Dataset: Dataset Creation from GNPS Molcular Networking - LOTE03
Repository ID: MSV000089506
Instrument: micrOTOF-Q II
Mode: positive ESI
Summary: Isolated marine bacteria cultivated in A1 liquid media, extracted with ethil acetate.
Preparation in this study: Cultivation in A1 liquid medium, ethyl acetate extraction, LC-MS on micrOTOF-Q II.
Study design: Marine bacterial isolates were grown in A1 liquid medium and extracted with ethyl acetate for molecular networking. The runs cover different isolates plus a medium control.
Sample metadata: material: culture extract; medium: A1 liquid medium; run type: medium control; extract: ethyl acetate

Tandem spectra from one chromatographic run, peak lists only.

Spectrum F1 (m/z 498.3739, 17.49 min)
peak_mz;abundance (%)
496.294;100
415.304;88
414.300;49
355.262;39
427.319;33
105.072;30
462.292;29
433.314;27
417.321;27
416.317;23
95.081;22
443.318;22
446.336;21
482.264;20
310.152;20
340.261;20
394.225;19
275.207;18

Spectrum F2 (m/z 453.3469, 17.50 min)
peak_mz;abundance (%)
415.307;100
383.296;24
381.310;24
416.301;22
340.272;20
339.279;15
325.257;14
105.069;13
435.341;11
414.313;10
401.314;10
356.260;7
279.166;7
451.294;7
417.314;7
433.305;6
332.222;6
93.066;6

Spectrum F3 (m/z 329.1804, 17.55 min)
peak_mz;abundance (%)
293.211;100
275.196;59
277.213;57
268.258;35
294.213;26
295.228;17
276.207;11
327.198;9
291.217;8
309.201;7
95.047;7
278.231;7
105.069;7
91.053;6
107.057;6
312.263;5
284.096;5
285.145;5

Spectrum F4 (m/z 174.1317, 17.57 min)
peak_mz;abundance (%)
106.062;100
118.064;62
103.052;30
129.060;28
117.053;26
144.085;24
104.055;23
112.025;23
115.065;21
117.928;13
89.028;11
117.156;10
132.083;10
91.962;9
107.098;8

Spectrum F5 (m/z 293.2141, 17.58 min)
peak_mz;abundance (%)
95.048;100
275.206;97
293.218;85
277.209;28
91.050;25
105.074;22
130.065;19
291.253;18
107.054;17
111.082;15
97.094;15
273.700;14
277.128;14
109.045;13
117.064;12
120.086;12
118.102;11
276.190;11

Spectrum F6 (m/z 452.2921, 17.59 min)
peak_mz;abundance (%)
417.269;100
353.251;91
399.256;89
414.301;71
371.262;52
354.251;35
400.258;28
335.244;27
415.312;23
339.267;18
418.272;18
336.255;15
381.252;15
372.253;12
105.075;9
109.106;8
107.091;8
321.260;8

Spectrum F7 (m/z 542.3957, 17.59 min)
peak_mz;abundance (%)
474.313;100
542.389;44
540.298;37
468.349;37
469.342;30
492.319;30
487.346;28
337.254;26
357.263;23
510.313;20
486.356;19
295.229;19
384.176;19
110.095;16
356.282;15
455.302;13
539.297;13
305.137;13

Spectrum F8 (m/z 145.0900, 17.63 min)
peak_mz;abundance (%)
113.026;100
112.027;69
126.039;58
127.031;28
145.091;26
99.020;20
128.025;10

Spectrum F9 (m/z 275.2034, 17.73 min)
peak_mz;abundance (%)
107.049;100
94.055;72
103.048;64
115.048;50
119.103;46
99.990;43
112.021;42
91.061;41
186.133;38
95.072;36
93.052;35
105.083;34
273.149;34
257.079;32
258.222;29
114.018;28
141.072;28
260.120;28

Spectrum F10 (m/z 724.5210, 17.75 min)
peak_mz;abundance (%)
414.302;100
333.206;72
415.301;29
335.229;24
411.254;23
412.269;19
334.207;18
392.313;12
356.294;11
455.328;11
331.189;7
336.223;6
537.494;6
722.429;6
321.262;5
413.221;5
374.312;5
337.228;4

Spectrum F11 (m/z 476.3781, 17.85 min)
peak_mz;abundance (%)
413.309;100
414.304;36
474.250;8
415.317;7
397.301;4
107.079;4
331.203;4
421.281;3
439.295;3
305.163;3
291.137;3
359.211;3
424.251;3

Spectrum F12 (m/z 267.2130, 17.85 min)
peak_mz;abundance (%)
142.128;100
117.072;19
265.140;17
110.086;16
119.055;15
113.039;14
118.062;14
244.113;13
97.038;12
105.032;12
123.075;11
157.098;11
191.933;11
261.807;8
100.108;3
